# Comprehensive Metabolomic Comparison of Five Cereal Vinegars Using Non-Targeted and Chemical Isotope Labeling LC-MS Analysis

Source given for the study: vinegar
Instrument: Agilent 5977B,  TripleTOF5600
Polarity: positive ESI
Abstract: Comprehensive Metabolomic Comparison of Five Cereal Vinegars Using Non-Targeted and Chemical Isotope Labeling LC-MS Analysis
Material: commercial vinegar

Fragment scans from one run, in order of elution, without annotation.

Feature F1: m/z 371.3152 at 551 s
1. 266.999 = 999
2. 250.969 = 493
3. 73.049 = 321
4. 355.067 = 312
5. 281.055 = 216
6. 248.988 = 122
7. 222.936 = 92
8. 285.009 = 82
9. 205.017 = 76
10. 207.022 = 70
11. 235.028 = 69
12. 265.033 = 63
13. 178.964 = 63
14. 265.024 = 52

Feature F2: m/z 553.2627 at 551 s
1. 277.119 = 999
2. 231.113 = 472
3. 166.086 = 461
4. 120.080 = 350
5. 259.107 = 67
6. 84.045 = 57
7. 186.090 = 53

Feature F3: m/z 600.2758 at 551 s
1. 600.270 = 999
2. 441.192 = 175
3. 582.211 = 131
4. 110.069 = 114
5. 404.103 = 87
6. 582.258 = 87
7. 199.137 = 87
8. 554.266 = 77
9. 469.175 = 63
10. 277.121 = 60
11. 404.129 = 58
12. 366.131 = 56
13. 195.088 = 51
14. 120.084 = 48

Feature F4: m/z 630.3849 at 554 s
1. 352.219 = 999
2. 354.226 = 226
3. 239.134 = 122
4. 353.228 = 88
5. 171.151 = 61
6. 353.199 = 55
7. 330.234 = 53
8. 409.145 = 47
9. 354.200 = 44
10. 612.172 = 44

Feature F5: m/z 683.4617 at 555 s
1. 354.217 = 999
2. 353.220 = 829
3. 352.222 = 805
4. 352.189 = 221
5. 279.166 = 168
6. 172.036 = 124
7. 407.184 = 119
8. 241.144 = 73
9. 233.127 = 72
10. 86.095 = 66
11. 621.202 = 59
12. 486.153 = 52
13. 441.212 = 50
14. 293.061 = 40

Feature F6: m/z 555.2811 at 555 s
1. 279.168 = 999
2. 86.098 = 282
3. 166.083 = 108
4. 277.116 = 79
5. 233.127 = 70
6. 537.207 = 59
7. 537.291 = 59
8. 278.121 = 58
9. 279.146 = 45
10. 232.111 = 43
11. 279.135 = 43
12. 167.089 = 41

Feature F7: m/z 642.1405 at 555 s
1. 446.065 = 999
2. 224.013 = 306
3. 369.042 = 121
4. 387.049 = 101
5. 190.975 = 67
6. 206.006 = 56
7. 624.206 = 41
8. 372.020 = 40

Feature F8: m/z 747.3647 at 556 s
1. 245.116 = 999
2. 469.230 = 944
3. 729.233 = 534
4. 279.162 = 296
5. 418.205 = 281
6. 353.160 = 227
7. 469.188 = 214
8. 471.183 = 185
9. 551.210 = 177
10. 729.307 = 163
11. 510.100 = 136
12. 475.213 = 132
13. 471.231 = 131
14. 468.255 = 131

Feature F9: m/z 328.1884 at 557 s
1. 70.068 = 999
2. 169.133 = 778
3. 197.130 = 258
4. 231.171 = 164
5. 72.083 = 90
6. 86.099 = 42
7. 328.187 = 41

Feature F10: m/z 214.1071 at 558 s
1. 137.060 = 999
2. 105.071 = 300
3. 168.064 = 183
4. 77.040 = 165
5. 72.086 = 160
6. 123.039 = 104
7. 104.060 = 96
8. 105.063 = 72
9. 79.059 = 63
10. 72.941 = 60
11. 51.027 = 50
12. 112.078 = 50
13. 94.039 = 46
14. 79.053 = 42

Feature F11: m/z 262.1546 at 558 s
1. 262.154 = 999
2. 128.062 = 227
3. 70.069 = 219
4. 137.061 = 190
5. 161.059 = 155
6. 143.088 = 103
7. 152.062 = 92
8. 115.053 = 88
9. 203.105 = 79
10. 146.036 = 78
11. 171.084 = 75
12. 160.050 = 49
13. 147.042 = 47
14. 188.080 = 46

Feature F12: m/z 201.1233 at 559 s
1. 159.013 = 999
2. 97.968 = 883
3. 86.095 = 735
4. 185.112 = 404
5. 141.956 = 354
6. 56.966 = 224
7. 55.937 = 148
8. 183.098 = 134
9. 56.947 = 75

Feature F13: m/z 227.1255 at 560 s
1. 181.079 = 999
2. 167.075 = 732
3. 127.051 = 383
4. 107.088 = 335
5. 128.051 = 330
6. 180.078 = 195
7. 209.033 = 140
8. 209.078 = 140
9. 209.097 = 140
10. 115.053 = 139
11. 113.966 = 138
12. 154.066 = 121
13. 149.099 = 119
14. 77.043 = 114

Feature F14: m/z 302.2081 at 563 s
1. 143.118 = 999
2. 86.098 = 881
3. 69.072 = 170
4. 284.092 = 164
5. 132.102 = 149
6. 171.114 = 128
7. 75.056 = 112
8. 238.123 = 100
9. 242.117 = 90
10. 212.117 = 79
11. 145.049 = 62
12. 120.080 = 47

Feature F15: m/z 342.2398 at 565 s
1. 86.098 = 999
2. 199.181 = 856
3. 116.071 = 685
4. 70.067 = 429
5. 192.100 = 269
6. 227.174 = 224
7. 229.153 = 90
8. 176.072 = 62
9. 197.126 = 62
10. 126.059 = 42
11. 218.116 = 42
12. 98.061 = 42

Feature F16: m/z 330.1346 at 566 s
1. 192.100 = 999
2. 330.132 = 599
3. 164.104 = 142
4. 216.098 = 142
5. 218.080 = 128
6. 134.057 = 105
7. 312.124 = 90
8. 121.031 = 89
9. 176.068 = 72
10. 242.081 = 66
11. 210.084 = 61
12. 93.067 = 58
13. 240.092 = 56
14. 164.074 = 54

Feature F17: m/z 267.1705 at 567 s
1. 267.172 = 999
2. 142.122 = 871
3. 70.067 = 294
4. 83.051 = 166
5. 124.113 = 102
6. 168.108 = 86
7. 250.954 = 79
8. 71.077 = 74
9. 185.128 = 68
10. 131.041 = 57
11. 239.145 = 51
12. 152.104 = 51
13. 56.057 = 50
14. 220.106 = 49

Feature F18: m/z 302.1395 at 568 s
1. 198.092 = 999
2. 302.139 = 286
3. 284.127 = 284
4. 183.065 = 230
5. 196.076 = 97
6. 87.046 = 88
7. 152.057 = 85
8. 154.068 = 81
9. 180.082 = 63
10. 197.071 = 51
11. 152.069 = 45
12. 86.097 = 44
13. 151.052 = 40
14. 189.130 = 40

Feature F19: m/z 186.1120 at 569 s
1. 168.013 = 999
2. 84.962 = 683
3. 111.984 = 565
4. 86.102 = 522
5. 140.143 = 281
6. 86.094 = 138
7. 72.940 = 101
8. 57.037 = 90
9. 56.972 = 90
10. 68.050 = 49

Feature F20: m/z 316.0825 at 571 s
1. 187.040 = 999
2. 95.014 = 995
3. 248.057 = 746
4. 202.051 = 561
5. 131.055 = 429
6. 106.028 = 407
7. 242.113 = 369
8. 146.058 = 358
9. 288.096 = 268
10. 176.073 = 262
11. 168.065 = 256
12. 256.105 = 253
13. 254.092 = 252
14. 130.062 = 248

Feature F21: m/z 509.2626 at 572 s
1. 509.260 = 999
2. 221.129 = 336
3. 136.040 = 113
4. 380.219 = 111
5. 144.104 = 99
6. 249.124 = 81
7. 362.206 = 49
8. 473.182 = 32
9. 271.131 = 30
10. 315.111 = 26
11. 281.142 = 25
12. 491.202 = 24
13. 491.244 = 24
14. 257.095 = 23

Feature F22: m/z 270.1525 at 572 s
1. 138.053 = 999
2. 110.060 = 553
3. 82.066 = 448
4. 270.150 = 407
5. 111.064 = 391
6. 252.126 = 337
7. 252.113 = 321
8. 139.061 = 265
9. 166.090 = 261
10. 83.067 = 215
11. 136.075 = 197
12. 180.987 = 151
13. 67.047 = 147
14. 167.075 = 116

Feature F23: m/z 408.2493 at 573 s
1. 199.178 = 999
2. 86.098 = 790
3. 408.243 = 581
4. 227.172 = 515
5. 390.166 = 213
6. 215.145 = 185
7. 295.168 = 155
8. 243.143 = 140
9. 277.084 = 120
10. 136.077 = 105
11. 337.121 = 99
12. 178.093 = 96
13. 259.117 = 87
14. 170.040 = 70

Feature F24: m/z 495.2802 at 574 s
1. 477.198 = 999
2. 311.151 = 599
3. 86.099 = 491
4. 495.277 = 460
5. 311.167 = 416
6. 157.134 = 296
7. 241.117 = 275
8. 185.130 = 261
9. 260.134 = 238
10. 70.066 = 220
11. 477.244 = 193
12. 211.090 = 171
13. 206.104 = 169
14. 295.168 = 152

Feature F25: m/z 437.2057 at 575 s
1. 213.123 = 999
2. 70.067 = 254
3. 197.126 = 105
4. 116.071 = 78
5. 244.125 = 72
6. 322.171 = 72
7. 187.107 = 60
8. 239.139 = 58
9. 72.083 = 50
10. 244.136 = 48

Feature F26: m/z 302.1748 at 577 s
1. 302.174 = 999
2. 270.152 = 552
3. 271.154 = 469
4. 200.072 = 410
5. 201.080 = 166
6. 232.101 = 140
7. 183.068 = 133
8. 172.076 = 121
9. 86.098 = 119
10. 158.115 = 89
11. 143.118 = 88
12. 154.066 = 76
13. 72.083 = 55
14. 242.154 = 48

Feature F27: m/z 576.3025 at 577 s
1. 576.309 = 999
2. 461.239 = 430
3. 261.126 = 314
4. 183.149 = 267
5. 558.248 = 215
6. 233.125 = 210
7. 374.204 = 205
8. 70.067 = 180
9. 211.145 = 145
10. 413.225 = 128
11. 356.200 = 118
12. 433.233 = 118
13. 298.178 = 98
14. 376.143 = 97

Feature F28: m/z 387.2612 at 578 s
1. 86.098 = 999
2. 231.171 = 405
3. 203.138 = 326
4. 157.134 = 325
5. 185.126 = 325
6. 129.104 = 305
7. 157.095 = 149
8. 72.082 = 144
9. 270.175 = 107
10. 225.155 = 63
11. 69.072 = 62
12. 369.159 = 54
13. 298.212 = 52
14. 232.099 = 50

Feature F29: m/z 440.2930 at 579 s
1. 213.122 = 999
2. 214.124 = 887
3. 70.067 = 319
4. 199.185 = 169
5. 116.071 = 102
6. 86.100 = 83
7. 71.069 = 71
8. 212.092 = 58
9. 295.103 = 51
10. 268.048 = 49
11. 144.107 = 48
12. 136.073 = 47
13. 404.178 = 40

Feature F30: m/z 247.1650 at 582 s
1. 86.097 = 999
2. 173.128 = 956
3. 60.047 = 412
4. 160.131 = 334
5. 69.072 = 233
6. 128.103 = 100
7. 155.122 = 73
8. 203.121 = 67
9. 87.060 = 55
10. 98.980 = 47

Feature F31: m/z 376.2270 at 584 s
1. 86.098 = 999
2. 199.181 = 912
3. 227.177 = 254
4. 263.139 = 155
5. 165.066 = 97
6. 69.074 = 96
7. 150.059 = 90
8. 295.098 = 65
9. 120.084 = 61
10. 215.097 = 59
11. 330.105 = 57
12. 153.058 = 55
13. 211.070 = 48
14. 207.073 = 45

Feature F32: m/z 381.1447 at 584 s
1. 381.145 = 999
2. 335.134 = 172
3. 323.100 = 117
4. 261.099 = 88
5. 363.130 = 79
6. 363.147 = 70
7. 235.085 = 62
8. 247.087 = 55
9. 259.086 = 50
10. 287.110 = 44
11. 263.080 = 43
12. 291.116 = 42
13. 272.091 = 39
14. 263.116 = 36

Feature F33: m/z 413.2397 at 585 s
1. 72.082 = 999
2. 189.120 = 729
3. 197.131 = 576
4. 296.194 = 499
5. 259.097 = 369
6. 229.156 = 329
7. 70.068 = 293
8. 324.180 = 261
9. 199.086 = 238
10. 177.051 = 225
11. 116.075 = 221
12. 324.199 = 196
13. 201.052 = 171
14. 395.161 = 168

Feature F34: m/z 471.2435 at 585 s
1. 453.214 = 999
2. 257.148 = 808
3. 229.152 = 691
4. 243.131 = 604
5. 148.064 = 374
6. 130.085 = 366
7. 215.143 = 319
8. 70.069 = 316
9. 247.124 = 270
10. 356.203 = 259
11. 72.083 = 253
12. 251.099 = 218
13. 86.098 = 211
14. 453.258 = 195

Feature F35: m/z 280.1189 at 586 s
1. 145.029 = 999
2. 177.054 = 983
3. 149.023 = 707
4. 150.027 = 604
5. 117.034 = 406
6. 89.040 = 359
7. 149.058 = 196
8. 223.118 = 156
9. 149.066 = 133
10. 166.089 = 129
11. 202.049 = 124
12. 162.056 = 111
13. 234.117 = 87
14. 163.081 = 67

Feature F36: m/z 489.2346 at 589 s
1. 489.228 = 999
2. 227.103 = 406
3. 245.129 = 262
4. 199.106 = 248
5. 263.143 = 236
6. 471.219 = 233
7. 181.089 = 231
8. 374.166 = 224
9. 70.068 = 221
10. 217.132 = 190
11. 182.081 = 139
12. 213.121 = 125
13. 342.178 = 111
14. 346.175 = 96

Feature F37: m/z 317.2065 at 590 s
1. 158.118 = 999
2. 112.115 = 251
3. 228.079 = 144
4. 56.053 = 135
5. 271.210 = 125
6. 167.073 = 123
7. 86.096 = 88
8. 180.062 = 77
9. 98.099 = 75
10. 161.080 = 73
11. 158.157 = 72
12. 152.991 = 71
13. 299.096 = 66
14. 207.084 = 55

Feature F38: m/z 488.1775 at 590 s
1. 488.173 = 999
2. 182.081 = 919
3. 338.201 = 378
4. 178.089 = 293
5. 110.063 = 286
6. 424.194 = 254
7. 199.117 = 232
8. 263.171 = 200
9. 136.078 = 192
10. 460.178 = 176
11. 444.219 = 173
12. 357.073 = 155
13. 162.114 = 140
14. 286.158 = 139

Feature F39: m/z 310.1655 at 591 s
1. 310.168 = 999
2. 96.044 = 661
3. 178.060 = 202
4. 268.139 = 165
5. 292.151 = 164
6. 167.067 = 118
7. 111.091 = 117
8. 248.099 = 111
9. 143.078 = 73
10. 232.086 = 62
11. 226.103 = 61
12. 163.066 = 52
13. 139.048 = 48
14. 70.067 = 47

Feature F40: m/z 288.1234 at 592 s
1. 270.115 = 999
2. 198.091 = 425
3. 224.105 = 150
4. 196.077 = 143
5. 288.123 = 69
6. 152.064 = 64
7. 197.086 = 61
8. 167.071 = 48

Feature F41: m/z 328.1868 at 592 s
1. 144.101 = 999
2. 70.067 = 553
3. 86.098 = 519
4. 116.072 = 235
5. 310.127 = 220
6. 72.083 = 176
7. 178.085 = 160
8. 215.145 = 122
9. 169.063 = 122
10. 145.038 = 100
11. 185.125 = 85
12. 170.098 = 81
13. 167.088 = 81
14. 55.057 = 80

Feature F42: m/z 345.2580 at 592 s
1. 86.097 = 999
2. 200.183 = 688
3. 87.102 = 348
4. 228.176 = 234
5. 199.177 = 206
6. 69.071 = 129
7. 70.069 = 85
8. 232.168 = 74
9. 227.185 = 74
10. 232.182 = 56
11. 231.172 = 56
12. 199.196 = 46
13. 185.066 = 44
14. 73.083 = 42

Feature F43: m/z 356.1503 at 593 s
1. 356.155 = 999
2. 338.162 = 215
3. 310.153 = 193
4. 213.086 = 171
5. 197.106 = 164
6. 310.121 = 137
7. 312.157 = 115
8. 131.052 = 112
9. 240.029 = 111
10. 338.122 = 96
11. 310.139 = 91
12. 254.099 = 83
13. 206.072 = 75
14. 205.095 = 74

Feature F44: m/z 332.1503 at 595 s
1. 173.128 = 999
2. 332.149 = 489
3. 314.136 = 298
4. 86.098 = 262
5. 128.109 = 199
6. 166.084 = 134
7. 201.118 = 125
8. 60.044 = 102
9. 70.067 = 100
10. 124.070 = 71
11. 148.083 = 68
12. 296.130 = 55
13. 286.152 = 54
14. 120.086 = 53

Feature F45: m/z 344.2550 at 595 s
1. 86.098 = 999
2. 199.181 = 634
3. 227.174 = 168
4. 231.171 = 139
5. 69.072 = 103

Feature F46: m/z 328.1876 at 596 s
1. 144.099 = 999
2. 72.083 = 843
3. 282.136 = 769
4. 116.069 = 628
5. 70.068 = 590
6. 86.100 = 521
7. 180.084 = 503
8. 243.114 = 487
9. 300.129 = 360
10. 130.060 = 356
11. 256.105 = 333
12. 162.102 = 318
13. 282.121 = 280
14. 196.079 = 233

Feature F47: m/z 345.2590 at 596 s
1. 86.097 = 999
2. 200.186 = 621
3. 87.101 = 523
4. 199.185 = 303
5. 299.163 = 283
6. 228.169 = 247
7. 231.164 = 218
8. 299.081 = 177
9. 169.073 = 160
10. 200.176 = 143
11. 185.090 = 125
12. 175.076 = 108
13. 281.110 = 103
14. 157.079 = 103

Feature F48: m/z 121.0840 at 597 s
1. 77.039 = 999
2. 78.042 = 821
3. 51.025 = 490
4. 91.053 = 416
5. 103.053 = 358
6. 50.015 = 323
7. 92.054 = 279
8. 104.052 = 254
9. 65.040 = 235
10. 52.029 = 150
11. 74.015 = 107
12. 53.941 = 92

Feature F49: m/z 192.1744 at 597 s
1. 176.143 = 999
2. 160.111 = 577
3. 134.095 = 535
4. 192.174 = 411
5. 161.120 = 162
6. 177.149 = 101
7. 132.081 = 87
8. 133.086 = 84
9. 181.074 = 55
10. 136.076 = 41

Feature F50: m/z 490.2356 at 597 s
1. 490.229 = 999
2. 245.128 = 204
3. 217.131 = 183
4. 375.172 = 121
5. 227.102 = 117
6. 70.068 = 106
7. 246.141 = 75
8. 250.163 = 70
9. 320.160 = 66
10. 233.158 = 59
11. 246.116 = 58
12. 120.079 = 55
13. 393.174 = 44
14. 280.103 = 37

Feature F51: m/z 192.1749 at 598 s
1. 176.143 = 999
2. 134.095 = 512
3. 160.111 = 509
4. 192.175 = 310
5. 161.119 = 200
6. 181.073 = 104
7. 177.155 = 78
8. 128.053 = 75
9. 106.071 = 53
10. 133.092 = 42
11. 127.050 = 41

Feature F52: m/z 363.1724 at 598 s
1. 70.067 = 999
2. 169.133 = 654
3. 170.135 = 410
4. 218.089 = 333
5. 197.130 = 272
6. 198.131 = 237
7. 204.077 = 209
8. 71.070 = 208
9. 248.110 = 164
10. 72.083 = 112
11. 266.113 = 94
12. 266.155 = 94
13. 120.086 = 75
14. 138.052 = 67

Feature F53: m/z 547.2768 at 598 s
1. 340.187 = 999
2. 116.071 = 958
3. 197.128 = 490
4. 70.068 = 146
5. 86.099 = 94
6. 342.179 = 89
7. 178.080 = 79
8. 129.063 = 67
9. 227.102 = 66
10. 432.179 = 64
11. 225.121 = 49
12. 120.076 = 47
13. 303.136 = 46

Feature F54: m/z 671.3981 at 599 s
1. 173.127 = 999
2. 201.123 = 811
3. 332.218 = 648
4. 653.326 = 214
5. 453.206 = 140
6. 186.086 = 85
7. 635.327 = 74
8. 285.149 = 68
9. 505.165 = 64
10. 340.189 = 63
11. 540.246 = 63
12. 86.096 = 59
13. 386.201 = 58
14. 522.227 = 57

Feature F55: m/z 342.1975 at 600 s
1. 229.155 = 999
2. 70.068 = 601
3. 86.098 = 147
4. 183.151 = 131
5. 116.072 = 83
6. 192.101 = 75
7. 211.146 = 68

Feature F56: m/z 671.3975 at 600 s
1. 173.128 = 999
2. 201.124 = 624
3. 332.217 = 532
4. 653.317 = 342
5. 396.181 = 229
6. 186.090 = 174
7. 453.207 = 161
8. 522.226 = 134
9. 635.331 = 111
10. 285.162 = 103
11. 540.220 = 97
12. 386.207 = 91
13. 671.389 = 89
14. 461.236 = 84

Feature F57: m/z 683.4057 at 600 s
1. 683.408 = 999
2. 594.368 = 968
3. 410.239 = 942
4. 325.186 = 831
5. 495.299 = 698
6. 240.134 = 389
7. 171.114 = 233
8. 344.214 = 214
9. 594.354 = 178
10. 173.128 = 172
11. 203.142 = 172
12. 229.156 = 167
13. 332.220 = 153
14. 343.239 = 146

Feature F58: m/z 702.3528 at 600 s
1. 362.167 = 999
2. 363.173 = 935
3. 702.350 = 71
4. 265.114 = 70
5. 340.193 = 66
6. 138.051 = 52
7. 363.088 = 51
8. 363.214 = 41

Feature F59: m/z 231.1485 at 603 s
1. 81.035 = 999
2. 231.149 = 867
3. 53.041 = 202
4. 149.108 = 178
5. 151.121 = 130
6. 72.083 = 105
7. 86.096 = 96
8. 91.052 = 54
9. 150.114 = 48
10. 158.098 = 41

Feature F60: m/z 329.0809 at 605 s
1. 283.074 = 999
2. 136.009 = 97
3. 159.007 = 97
4. 98.984 = 72
5. 121.028 = 67
6. 213.060 = 64
7. 191.019 = 51
8. 256.063 = 46

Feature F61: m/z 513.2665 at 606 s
1. 337.145 = 999
2. 336.162 = 934
3. 354.185 = 806
4. 382.181 = 543
5. 336.182 = 529
6. 245.127 = 453
7. 198.099 = 261
8. 72.084 = 256
9. 226.085 = 244
10. 129.103 = 211
11. 382.155 = 204
12. 208.107 = 200
13. 231.168 = 194
14. 365.200 = 177

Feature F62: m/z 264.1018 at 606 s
1. 191.002 = 999
2. 153.059 = 622
3. 120.084 = 620
4. 159.011 = 594
5. 148.078 = 573
6. 207.031 = 542
7. 70.070 = 500
8. 245.126 = 492
9. 190.060 = 433
10. 244.081 = 393
11. 161.102 = 319
12. 220.111 = 280
13. 217.061 = 278
14. 217.098 = 278

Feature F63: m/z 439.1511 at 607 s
1. 439.147 = 999
2. 395.124 = 435
3. 213.123 = 399
4. 348.108 = 157
5. 290.070 = 111
6. 70.067 = 97
7. 377.122 = 97
8. 321.116 = 92
9. 337.084 = 66
10. 261.067 = 58
11. 349.108 = 58
12. 215.130 = 55
13. 199.186 = 44
14. 421.194 = 42

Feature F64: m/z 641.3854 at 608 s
1. 302.208 = 999
2. 86.098 = 235
3. 189.125 = 170
4. 171.113 = 159
5. 132.102 = 85
6. 257.186 = 46
7. 351.162 = 44
8. 579.204 = 44
9. 284.199 = 42
10. 143.119 = 41

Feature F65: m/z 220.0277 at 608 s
1. 174.020 = 999
2. 172.000 = 254
3. 133.991 = 224
4. 56.970 = 188
5. 105.993 = 171
6. 205.156 = 158
7. 172.012 = 109
8. 132.048 = 95
9. 131.082 = 95
10. 120.077 = 91
11. 200.007 = 78
12. 70.064 = 69
13. 65.966 = 67

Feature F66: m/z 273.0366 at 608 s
1. 156.098 = 999
2. 230.097 = 462
3. 201.073 = 432
4. 198.056 = 429
5. 213.103 = 333
6. 211.089 = 332
7. 55.939 = 285
8. 86.093 = 212
9. 79.060 = 203
10. 137.065 = 178
11. 82.066 = 69
12. 81.955 = 69

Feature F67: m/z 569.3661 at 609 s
1. 244.129 = 999
2. 185.162 = 227
3. 569.370 = 178
4. 435.189 = 143
5. 227.101 = 136
6. 357.216 = 117
7. 70.067 = 117
8. 551.216 = 117
9. 147.079 = 113
10. 213.159 = 104
11. 326.235 = 101
12. 364.113 = 95
13. 296.083 = 86
14. 281.072 = 63

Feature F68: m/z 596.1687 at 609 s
1. 578.182 = 999
2. 410.082 = 544
3. 560.153 = 520
4. 415.091 = 448
5. 86.095 = 204
6. 596.171 = 179
7. 578.157 = 176
8. 524.148 = 168
9. 440.109 = 154
10. 560.203 = 116
11. 222.025 = 109
12. 220.038 = 109
13. 215.144 = 108
14. 482.126 = 107

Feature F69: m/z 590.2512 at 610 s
1. 245.115 = 999
2. 231.096 = 925
3. 214.122 = 453
4. 590.243 = 422
5. 70.067 = 313
6. 457.189 = 246
7. 213.125 = 234
8. 120.079 = 230
9. 572.269 = 228
10. 240.097 = 225
11. 327.124 = 181
12. 215.128 = 176
13. 475.188 = 153
14. 328.132 = 136

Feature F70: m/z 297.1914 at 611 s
1. 281.051 = 999
2. 248.987 = 678
3. 265.017 = 664
4. 192.140 = 500
5. 297.188 = 426
6. 238.138 = 390
7. 234.157 = 334
8. 164.137 = 266
9. 207.029 = 265
10. 238.150 = 186
11. 192.977 = 176
12. 164.111 = 162
13. 190.999 = 159
14. 223.127 = 155

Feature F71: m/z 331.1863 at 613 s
1. 186.113 = 999
2. 72.083 = 589
3. 225.085 = 506
4. 165.075 = 465
5. 153.064 = 439
6. 181.062 = 417
7. 253.085 = 371
8. 137.058 = 323
9. 139.054 = 275
10. 213.087 = 265
11. 168.101 = 258
12. 144.100 = 249
13. 210.070 = 238
14. 152.066 = 235

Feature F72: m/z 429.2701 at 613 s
1. 197.129 = 999
2. 215.141 = 387
3. 296.203 = 381
4. 86.098 = 306
5. 187.143 = 168
6. 116.072 = 162
7. 296.192 = 162
8. 72.083 = 148
9. 142.123 = 141
10. 226.121 = 114
11. 383.167 = 93
12. 70.068 = 79
13. 192.057 = 79
14. 173.129 = 75

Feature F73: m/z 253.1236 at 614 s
1. 253.121 = 999
2. 207.091 = 556
3. 207.114 = 452
4. 118.061 = 420
5. 132.068 = 333
6. 235.155 = 296
7. 139.046 = 285
8. 208.070 = 279
9. 148.905 = 265
10. 161.102 = 245
11. 133.094 = 223
12. 131.057 = 221
13. 106.067 = 199
14. 165.053 = 186

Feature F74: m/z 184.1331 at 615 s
1. 168.082 = 999
2. 167.075 = 539
3. 141.064 = 203
4. 77.040 = 100
5. 167.067 = 98

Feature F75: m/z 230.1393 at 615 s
1. 99.044 = 999
2. 71.051 = 553
3. 86.098 = 505
4. 132.102 = 115
5. 69.071 = 95

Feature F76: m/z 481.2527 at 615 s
1. 252.122 = 999
2. 139.035 = 116

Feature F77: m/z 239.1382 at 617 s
1. 168.066 = 999
2. 169.080 = 545
3. 181.074 = 455
4. 149.109 = 236
5. 182.116 = 218
6. 91.053 = 215
7. 151.088 = 159
8. 182.070 = 130
9. 182.080 = 130
10. 168.086 = 125
11. 80.057 = 115
12. 70.064 = 108
13. 115.051 = 104
14. 119.049 = 70

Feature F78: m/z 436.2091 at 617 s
1. 293.154 = 999
2. 418.213 = 813
3. 208.062 = 804
4. 308.140 = 652
5. 374.197 = 616
6. 390.123 = 576
7. 277.150 = 441
8. 110.072 = 278
9. 291.172 = 271
10. 70.070 = 266
11. 243.144 = 248
12. 86.096 = 246
13. 418.188 = 217
14. 164.065 = 204

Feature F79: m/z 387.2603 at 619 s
1. 72.082 = 999
2. 157.098 = 395
3. 129.100 = 284
4. 256.166 = 241
5. 387.260 = 192
6. 86.097 = 185
7. 231.169 = 169
8. 211.144 = 111
9. 341.114 = 106
10. 143.117 = 98
11. 288.197 = 95
12. 280.086 = 90
13. 55.059 = 82
14. 228.169 = 64

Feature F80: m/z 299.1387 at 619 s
1. 299.137 = 999
2. 253.136 = 504
3. 237.101 = 202
4. 241.087 = 199
5. 209.109 = 181
6. 281.133 = 167
7. 194.083 = 161
8. 195.092 = 147
9. 207.090 = 120
10. 250.986 = 117
11. 185.107 = 100
12. 235.084 = 89
13. 182.084 = 87
14. 208.102 = 83

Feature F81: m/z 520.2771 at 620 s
1. 286.178 = 999
2. 520.272 = 825
3. 183.149 = 594
4. 211.141 = 483
5. 286.159 = 389
6. 70.067 = 359
7. 445.226 = 263
8. 86.098 = 189
9. 314.147 = 181
10. 310.182 = 180
11. 189.117 = 164
12. 456.217 = 145
13. 445.265 = 143
14. 120.079 = 143

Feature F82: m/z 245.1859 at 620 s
1. 72.083 = 999
2. 55.058 = 305
3. 146.118 = 269
4. 57.060 = 46

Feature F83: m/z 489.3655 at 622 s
1. 245.184 = 999
2. 146.118 = 455
3. 72.082 = 190
4. 171.151 = 117
5. 249.160 = 89
6. 245.117 = 53
7. 70.069 = 49
8. 213.129 = 49
9. 199.150 = 47
10. 86.099 = 45

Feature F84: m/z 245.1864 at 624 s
1. 72.083 = 999
2. 146.118 = 298
3. 55.058 = 274
4. 57.061 = 49
5. 171.147 = 46

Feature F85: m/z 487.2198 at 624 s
1. 279.136 = 999
2. 181.096 = 372
3. 70.067 = 354
4. 182.079 = 288
5. 469.158 = 205
6. 261.125 = 191
7. 250.046 = 175
8. 469.194 = 154
9. 347.130 = 118
10. 86.099 = 117
11. 86.064 = 117
12. 209.091 = 114
13. 245.179 = 111
14. 116.064 = 111

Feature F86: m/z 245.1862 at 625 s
1. 72.083 = 999
2. 146.117 = 231
3. 55.057 = 227
4. 70.069 = 86
5. 71.951 = 51
6. 120.080 = 49
7. 57.060 = 42
8. 154.071 = 41

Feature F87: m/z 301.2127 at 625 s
1. 116.072 = 999
2. 188.132 = 835
3. 70.068 = 803
4. 86.098 = 375
5. 212.106 = 363
6. 283.158 = 231
7. 198.052 = 158
8. 211.109 = 154
9. 301.217 = 152
10. 142.122 = 141
11. 69.072 = 114
12. 158.115 = 102
13. 258.106 = 100
14. 72.083 = 86

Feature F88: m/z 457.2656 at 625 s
1. 213.124 = 999
2. 229.120 = 869
3. 243.132 = 463
4. 201.123 = 454
5. 342.202 = 405
6. 215.139 = 389
7. 229.156 = 361
8. 72.083 = 344
9. 86.097 = 343
10. 116.072 = 237
11. 439.163 = 221
12. 225.131 = 207
13. 70.067 = 184
14. 239.137 = 128

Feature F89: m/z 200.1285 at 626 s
1. 128.069 = 999
2. 55.935 = 243
3. 200.125 = 204
4. 143.072 = 173
5. 69.032 = 105
6. 156.102 = 90
7. 71.050 = 61
8. 69.037 = 60
9. 56.057 = 54
10. 84.044 = 50

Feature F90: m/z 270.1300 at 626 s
1. 252.123 = 999
2. 138.055 = 560
3. 168.079 = 416
4. 167.078 = 237
5. 182.085 = 147
6. 154.069 = 130
7. 215.090 = 121
8. 70.067 = 116
9. 196.150 = 115
10. 169.077 = 107
11. 198.096 = 105
12. 140.087 = 98
13. 180.079 = 95
14. 170.098 = 73

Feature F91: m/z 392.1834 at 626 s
1. 149.024 = 999
2. 392.188 = 747
3. 150.027 = 600
4. 346.140 = 316
5. 328.166 = 308
6. 182.085 = 268
7. 374.168 = 256
8. 196.079 = 198
9. 279.107 = 189
10. 197.133 = 186
11. 121.027 = 145
12. 356.216 = 143
13. 86.098 = 131
14. 119.050 = 124
